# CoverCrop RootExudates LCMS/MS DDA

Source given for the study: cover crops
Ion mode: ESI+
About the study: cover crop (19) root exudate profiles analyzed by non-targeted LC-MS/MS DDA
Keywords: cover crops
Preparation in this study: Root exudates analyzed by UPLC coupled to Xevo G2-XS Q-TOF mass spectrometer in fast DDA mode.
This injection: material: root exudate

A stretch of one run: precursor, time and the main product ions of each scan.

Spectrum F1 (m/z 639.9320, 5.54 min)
196.1815 171; 228.1542 224; 243.1477 349; 292.9952 171; 324.7511 402; 324.7644 195; 325.1585 201; 341.2489 384; 342.2558 277; 357.0613 213; 388.7909 171; 412.2441 295; 433.8434 573; 439.3797 360; 445.3294 171; 452.8280 189; 454.3401 470; 500.2825 313; 501.8915 230; 510.3806 195; 511.3878 407; 519.3962 224; 525.0912 177; 538.6939 201; 551.1139 183; 558.4187 219; 559.3091 278; 564.3738 171; 564.4128 266; 567.4098 254; 573.9191 224; 574.4130 520; 604.8654 378; 630.4570 278; 631.4575 213; 639.9260 1000

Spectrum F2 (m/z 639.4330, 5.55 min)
114.0878 175; 155.1332 153; 210.1573 319; 228.1582 162; 274.7177 198; 334.3069 229; 340.2588 162; 357.1438 162; 368.9799 166; 420.1866 148; 446.3441 171; 454.3248 214; 454.3441 580; 455.3496 202; 462.3556 148; 497.7878 162; 501.1609 193; 501.8648 198; 510.3784 207; 510.8816 364; 544.9214 566; 552.4554 238; 557.9162 166; 566.9199 359; 567.4193 741; 567.9092 535; 573.9105 202; 594.3622 175; 621.1566 189; 621.9490 274; 630.2687 256; 630.4464 908; 630.9649 561; 631.4608 238; 634.7053 247; 639.4244 1000

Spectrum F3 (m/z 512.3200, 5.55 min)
114.0877 195; 114.0993 276; 166.1563 251; 178.0739 195; 196.1746 203; 215.1721 430; 224.1446 259; 244.0942 251; 261.7054 195; 284.1155 268; 295.1969 195; 305.0384 203; 309.2553 251; 324.7519 203; 334.8802 584; 351.1650 219; 359.7664 203; 366.0264 259; 394.0758 227; 397.9786 276; 398.7808 414; 410.3144 268; 452.2433 203; 455.3355 292; 455.8343 316; 455.8806 324; 467.2652 211; 472.3076 300; 478.6517 219; 480.3647 219; 480.5518 446; 484.3594 422; 498.9864 235; 512.3165 1000

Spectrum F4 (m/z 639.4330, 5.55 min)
114.0899 197; 210.1464 197; 210.1585 240; 242.1471 341; 341.2380 378; 341.2716 314; 358.2765 218; 411.1917 186; 439.3645 319; 468.3046 219; 475.9123 218; 491.3780 208; 493.3756 176; 494.3822 261; 510.3821 639; 510.8878 325; 533.3420 213; 554.5636 272; 557.9263 302; 558.3890 309; 566.9075 266; 566.9394 261; 567.8967 240; 568.4203 426; 570.1220 202; 573.4364 202; 573.8970 1000; 573.9235 202; 574.4059 852; 603.3803 282; 628.6390 224; 630.4378 667; 630.4560 234; 631.4484 202; 631.8613 335

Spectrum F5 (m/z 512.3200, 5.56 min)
101.1125 153; 112.1159 473; 131.0826 247; 157.0920 380; 207.0477 153; 245.1834 160; 266.1991 153; 275.2121 227; 282.2220 300; 324.7739 267; 331.1838 160; 339.0157 467; 343.7428 406; 344.1940 180; 393.6888 200; 395.3380 167; 397.1958 160; 406.1918 273; 407.7883 147; 410.0067 247; 413.1934 360; 413.3534 280; 413.8156 1000; 426.2486 307; 431.2305 160; 440.7251 147; 449.2890 160; 455.3175 273; 455.3425 240; 455.8275 513; 457.3981 173; 461.1154 253; 477.2784 260; 485.9781 160; 497.8426 387; 499.7988 406

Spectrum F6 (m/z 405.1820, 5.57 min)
100.1122 345; 110.9825 345; 114.0899 543; 114.0960 664; 133.0781 362; 151.1204 448; 169.0933 345; 173.0736 931; 179.1421 466; 189.1003 448; 210.1030 500; 215.0973 483; 225.1641 655; 238.0903 1000; 245.1206 431; 261.2016 448; 262.1062 431; 262.1822 414; 263.0655 414; 265.1372 552; 266.1676 517; 268.2155 483; 277.1511 362; 277.2451 431; 288.0976 362; 291.1454 362; 304.1925 466; 332.2649 431; 343.1957 517; 347.0784 845; 350.8853 776; 364.1862 517; 375.1613 362; 389.1945 690; 389.8009 483; 395.8658 931

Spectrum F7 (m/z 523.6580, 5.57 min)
126.1277 425; 155.1308 411; 213.2007 835; 228.1761 452; 240.9620 479; 323.2514 1000; 354.2308 370; 356.2084 630; 410.2292 754; 433.9652 356; 438.7790 534; 443.0743 384; 451.2921 425; 457.6566 589; 461.1709 397; 483.0618 411; 487.4283 370; 507.0695 521; 507.1484 384; 515.8115 397

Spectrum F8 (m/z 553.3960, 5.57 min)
114.0921 448; 196.1699 667; 209.1500 425; 209.1803 391; 228.1655 851; 242.1948 368; 265.2290 437; 268.1668 357; 275.7212 1000; 297.2241 379; 324.7698 679; 340.2566 379; 341.2542 357; 355.2283 547; 365.2345 414; 419.7141 368; 425.2999 402; 425.3181 575; 431.2934 379; 431.3358 483; 435.3452 368; 481.8749 786; 482.8868 402; 505.6912 667; 506.0248 667; 506.3749 885; 511.6996 448; 513.7418 379; 523.8082 644; 527.0551 908; 530.3376 564; 530.8105 448; 544.2553 368; 544.9254 978; 545.4075 564; 553.3910 368

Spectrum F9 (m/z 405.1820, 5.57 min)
112.1111 667; 114.0895 679; 120.0779 410; 135.1248 1000; 149.0186 321; 163.1500 333; 164.1138 423; 175.0831 372; 185.1133 513; 191.9986 410; 198.1656 744; 207.1109 526; 209.1093 321; 217.0922 487; 220.0434 500; 224.1125 410; 224.1521 423; 228.1585 321; 235.1488 397; 240.1436 410; 241.0105 423; 259.0255 577; 264.0398 333; 265.2126 333; 270.1385 500; 279.0496 385; 280.1657 628; 295.2330 462; 299.1056 346; 306.2606 436; 324.2210 372; 343.2452 308; 344.2292 833; 345.0737 462; 362.7374 308; 382.3458 333

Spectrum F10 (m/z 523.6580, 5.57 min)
114.0931 482; 131.0500 315; 149.0991 269; 153.0691 250; 209.0886 259; 253.1563 398; 273.0997 695; 287.1541 315; 305.1606 269; 308.8870 278; 351.2882 296; 354.2664 343; 368.0214 269; 371.1589 296; 375.4395 343; 408.2149 398; 409.3413 333; 430.1540 315; 436.0761 315; 441.8171 361; 444.1342 1000; 453.6555 454; 462.1229 685; 464.2234 343; 474.3292 417; 504.3588 333; 505.2903 278; 505.3433 315

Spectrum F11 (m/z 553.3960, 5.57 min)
102.0688 355; 114.0938 1000; 167.1118 441; 210.1469 549; 277.2294 312; 319.7352 441; 333.2617 570; 344.3152 452; 346.1930 667; 383.6755 570; 388.7839 495; 397.3095 420; 398.9302 334; 404.3101 301; 410.3147 484; 424.8365 828; 435.7656 549; 437.2095 323; 446.7708 463; 453.8351 301; 455.2614 376; 465.3973 732; 473.1612 344; 481.3849 839; 481.8600 301; 486.5956 775; 505.6967 453; 511.7027 635; 535.3367 312; 553.3878 876

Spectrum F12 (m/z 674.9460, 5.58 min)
142.1306 264; 155.1058 275; 320.9932 363; 359.2094 308; 406.3065 275; 419.7552 341; 436.2192 363; 449.2591 341; 453.2393 275; 487.1831 264; 493.1818 429; 516.7105 363; 547.1398 275; 551.6438 549; 567.7017 1000; 577.5118 286; 591.8132 264; 603.8237 275; 604.3302 341; 609.4436 374; 612.2011 297; 614.4379 319; 634.2192 352; 645.8277 615; 658.4395 264; 664.4282 286; 664.7510 923; 665.7378 330; 665.7730 407; 665.9077 330; 666.0066 572; 666.3724 374; 666.7389 341; 666.9652 264; 667.8204 341

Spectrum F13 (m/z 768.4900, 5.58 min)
87.0484 31; 89.0596 57; 113.0956 43; 131.0765 31; 133.0761 46; 133.0866 238; 177.1081 71; 177.1190 84; 179.0896 28; 213.1254 31; 232.1682 29; 239.1451 35; 265.1550 26; 283.1837 26; 328.2164 31; 353.2054 41; 407.2617 26; 415.2467 69; 451.2971 23; 481.2361 34; 484.3345 23; 503.3079 35; 587.3097 28; 618.2527 31; 638.7100 35; 652.1205 31; 661.7747 32; 664.4124 33; 669.4407 26; 681.3168 28; 685.7137 26; 708.1382 31; 710.9920 38; 747.3147 60; 751.4745 1000; 752.4786 252

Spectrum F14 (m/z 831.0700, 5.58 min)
140.0768 11; 211.0995 7; 217.0552 15; 423.1856 7; 441.3198 9; 460.1248 9; 525.4121 7; 532.9330 12; 583.1769 7; 647.1155 7; 660.2001 14; 673.1241 30; 702.1321 9; 707.7812 16; 716.3891 9; 736.1351 10; 754.7593 11; 768.3069 7; 773.2717 10; 775.0504 7; 780.8726 10; 787.3682 13; 796.3201 7; 796.9323 14; 814.4847 17; 817.0403 9; 820.1727 27; 822.3737 7; 822.5587 12; 831.0715 1000

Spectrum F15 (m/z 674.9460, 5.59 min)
114.0958 373; 221.1592 293; 269.1643 400; 289.2492 346; 377.1990 440; 386.2584 693; 408.3209 307; 422.1425 867; 423.4141 346; 434.0664 373; 444.8341 387; 446.7456 666; 467.1866 893; 483.2148 333; 496.8152 533; 518.0124 893; 529.7843 320; 530.8337 453; 531.3482 413; 547.0350 320; 549.2121 493; 555.3661 320; 561.7066 426; 570.9138 333; 576.2924 400; 577.7723 333; 590.1100 307; 594.9797 333; 604.2353 307; 613.2651 400; 620.9705 1000; 628.0883 387; 643.8679 333; 661.4410 293; 666.0024 440; 669.4284 307

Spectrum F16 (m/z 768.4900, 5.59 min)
113.1029 58; 133.0864 430; 143.1056 81; 177.1093 107; 177.1210 153; 221.1410 201; 231.1680 54; 239.1548 89; 252.1598 66; 261.1980 197; 276.1882 58; 293.1591 56; 309.1934 169; 320.2169 67; 325.0817 112; 327.1972 71; 407.2533 62; 407.2656 64; 439.3070 97; 469.3001 137; 538.8592 84; 551.1851 51; 563.6882 66; 600.1351 56; 619.3948 77; 671.2561 51; 672.3990 53; 693.3814 48; 705.3441 64; 734.3518 67; 734.4702 67; 751.4717 1000; 752.4654 261; 752.4951 314; 760.9476 51; 768.4901 335

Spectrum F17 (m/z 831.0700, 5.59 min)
241.1023 5; 494.3515 7; 542.2739 6; 608.8227 10; 610.9850 8; 614.2955 12; 633.3508 5; 641.2601 5; 667.2973 5; 700.9911 6; 715.6125 6; 721.3043 7; 722.2855 10; 729.3444 9; 739.8083 5; 768.8828 10; 771.5703 5; 780.4200 6; 784.3583 11; 787.4835 6; 811.4075 10; 812.1419 5; 815.4590 6; 817.3627 6; 831.0757 1000

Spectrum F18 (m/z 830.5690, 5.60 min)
231.0919 8; 450.2399 14; 454.9902 6; 566.6481 6; 573.8571 6; 591.6774 7; 657.7085 8; 697.8079 9; 705.2397 7; 708.8403 11; 720.1854 5; 775.0465 10; 777.2339 6; 797.8568 11; 805.3042 5; 822.9222 7; 830.5733 1000

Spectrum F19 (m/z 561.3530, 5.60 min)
210.1484 403; 283.7166 468; 300.1331 629; 307.1749 419; 340.2527 694; 340.2667 516; 376.2153 468; 391.8291 822; 398.8207 1000; 411.2845 613; 417.7285 645; 421.7004 661; 430.3045 855; 431.3177 484; 454.8382 678; 474.2908 581; 488.8550 403; 489.0476 661; 491.7885 758; 498.9702 484; 503.2492 709; 517.2886 645; 520.8795 500; 530.3035 452; 540.3497 403; 553.2401 452

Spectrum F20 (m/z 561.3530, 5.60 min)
114.0925 866; 127.0785 806; 241.1588 1000; 276.1706 761; 279.1719 702; 279.2151 597; 292.8942 507; 365.2801 493; 372.1565 418; 382.6678 537; 399.0739 926; 400.2961 687; 420.7468 926; 433.7432 448; 447.3454 418; 458.3012 433; 459.0771 642; 461.2581 433; 469.2229 612; 476.1895 418; 479.2823 582; 489.3825 433; 509.6949 403; 519.0370 448; 526.3532 627; 530.3472 448; 531.2391 597; 531.2587 493; 533.1691 567; 540.8726 403; 543.3048 418

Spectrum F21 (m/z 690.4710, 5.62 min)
217.9078 11; 272.1691 15; 293.1714 10; 339.2441 11; 369.2190 14; 380.1760 22; 386.8545 13; 419.1058 10; 483.6761 12; 485.3252 18; 488.0313 13; 513.2612 11; 526.9327 15; 540.8595 10; 542.7242 12; 543.1699 14; 547.8674 10; 550.3412 13; 566.9143 17; 585.8133 13; 616.9362 14; 623.0067 11; 633.9554 15; 644.0921 13; 645.4005 18; 651.1769 10; 659.3474 18; 660.3547 11; 668.4623 12; 673.3950 15; 675.4922 31; 681.0897 16; 682.5326 27; 685.6376 13; 690.4784 1000

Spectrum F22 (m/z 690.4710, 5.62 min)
112.9958 620; 233.0822 620; 259.0998 392; 284.2093 317; 378.7508 329; 388.7506 278; 403.7684 317; 417.1435 317; 448.7693 1000; 459.2978 291; 462.1919 456; 471.6869 329; 501.1503 405; 506.5118 747; 506.6110 456; 546.3610 317; 572.3790 342; 580.7897 304; 586.7679 342; 586.8533 658; 588.4152 380; 607.0576 519; 614.5880 266; 617.3220 494; 625.4330 317; 628.2097 354; 632.7444 278; 634.6544 418; 673.4193 684; 674.3257 317

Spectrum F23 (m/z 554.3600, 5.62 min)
115.0953 193; 152.0489 222; 171.0099 181; 178.1235 164; 228.1838 287; 263.0659 187; 272.1836 304; 281.1967 164; 295.0129 158; 301.7072 187; 303.2358 240; 333.2678 228; 358.2712 164; 366.3102 292; 369.8034 287; 371.9449 181; 399.7778 170; 410.1923 158; 413.0213 170; 416.8227 158; 430.9815 234; 468.3262 175; 473.6724 170; 473.9899 251; 474.3548 339; 479.7976 175; 506.0334 1000; 506.6764 322; 512.3672 357; 518.0631 404; 519.3531 170; 522.8080 170; 532.8187 152; 536.2883 251; 537.3051 193

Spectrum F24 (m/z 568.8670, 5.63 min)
114.0923 371; 128.0676 159; 131.0748 258; 206.1263 172; 211.1822 252; 223.0944 225; 230.2723 225; 258.0783 265; 295.2122 291; 331.1006 1000; 348.1125 192; 367.3050 179; 375.2875 159; 382.2912 325; 384.2005 192; 397.3023 344; 412.1855 232; 423.1925 503; 446.0042 179; 474.9683 159; 488.8854 318; 489.2559 159; 498.2773 172; 511.8694 192; 512.8794 212; 518.4046 252; 527.3280 285; 536.8099 199; 540.3780 199; 550.3356 225; 560.9594 159

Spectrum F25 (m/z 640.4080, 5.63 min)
166.1338 407; 245.1949 424; 247.1087 491; 278.2307 780; 291.0556 441; 300.0812 441; 337.1160 898; 366.1923 491; 368.2303 407; 408.2323 831; 427.1965 576; 435.1910 407; 454.9362 424; 462.7772 610; 464.3095 407; 495.2014 424; 518.6561 407; 534.3481 865; 541.3079 644; 563.2752 407; 572.2510 1000; 580.3405 424; 582.2861 576; 595.9359 407; 601.0728 441; 612.3408 407; 625.0676 695; 631.9615 525; 632.3765 458

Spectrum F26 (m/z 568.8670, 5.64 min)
99.0449 280; 128.0033 280; 174.1110 300; 215.0991 404; 243.1682 425; 261.2025 342; 295.1839 280; 333.2755 321; 386.1873 259; 390.2897 715; 394.1843 259; 402.6980 300; 428.3081 321; 432.6710 373; 436.3211 269; 471.4891 259; 484.3334 300; 486.7551 414; 486.9888 383; 498.3148 715; 510.2568 342; 511.4011 425; 511.8660 1000; 514.3588 342; 520.0638 342; 528.0939 373; 529.2272 280; 546.8974 269; 551.2567 342; 555.8400 249; 561.3162 466

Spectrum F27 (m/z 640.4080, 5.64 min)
139.9182 140; 154.0613 99; 299.1895 109; 300.1010 99; 361.1603 113; 389.7165 109; 406.1955 158; 428.3149 145; 450.6968 357; 450.7506 118; 487.8109 127; 506.2091 109; 514.2667 104; 518.7999 113; 529.2870 104; 533.3898 118; 557.3302 109; 570.1365 149; 577.1379 131; 583.3714 118; 584.4229 104; 590.3774 127; 593.1010 334; 600.8064 145; 620.6110 109; 623.4447 118; 625.3276 158; 630.9105 104; 637.5686 158; 640.4019 1000

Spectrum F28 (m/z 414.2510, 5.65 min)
95.0289 193; 96.0817 213; 98.0274 407; 114.0923 173; 122.0672 260; 135.1204 167; 137.1032 193; 139.0332 240; 140.1041 267; 140.1146 367; 142.1290 753; 158.1171 858; 158.1263 612; 158.1405 167; 178.0874 247; 197.1150 173; 198.0759 187; 205.1210 193; 232.1371 200; 240.1031 207; 240.1864 313; 240.1994 1000; 241.0744 227; 241.2035 293; 269.0659 320; 273.1134 173; 281.1586 300; 283.2473 187; 285.1324 173; 300.2195 574; 301.2238 267; 332.1980 265; 374.1543 240; 379.3016 187; 396.2919 542; 414.2514 574

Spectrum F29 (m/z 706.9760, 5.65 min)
114.0945 60; 211.0802 48; 297.1920 28; 336.2356 28; 341.2397 26; 408.2885 42; 448.8418 45; 455.3260 37; 468.3303 26; 521.8647 125; 528.8591 48; 569.3028 35; 577.9114 79; 584.8967 38; 585.3935 42; 586.4270 44; 601.3519 26; 641.4508 59; 645.4049 27; 647.5593 48; 661.7970 33; 668.6019 32; 674.1432 28; 674.4686 30; 697.3338 33; 697.9821 74; 698.4896 179; 698.9678 48; 699.4979 25; 706.9865 1000

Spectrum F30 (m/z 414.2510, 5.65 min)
89.0594 153; 112.1169 114; 114.0948 217; 140.1061 189; 157.1353 114; 158.1142 472; 158.1206 432; 158.1291 277; 159.1254 299; 170.1602 135; 198.1602 199; 204.1704 114; 205.0515 96; 210.1517 103; 211.1559 167; 218.1383 217; 231.0728 128; 240.1957 1000; 240.2074 223; 241.1994 185; 261.0866 125; 273.1954 149; 277.1753 100; 289.1211 117; 300.2157 564; 310.2125 99; 311.2053 128; 317.7460 185; 325.1756 107; 332.2115 127; 332.2264 159; 336.7534 117; 342.2618 142; 343.1410 633; 344.1497 146; 355.1562 153
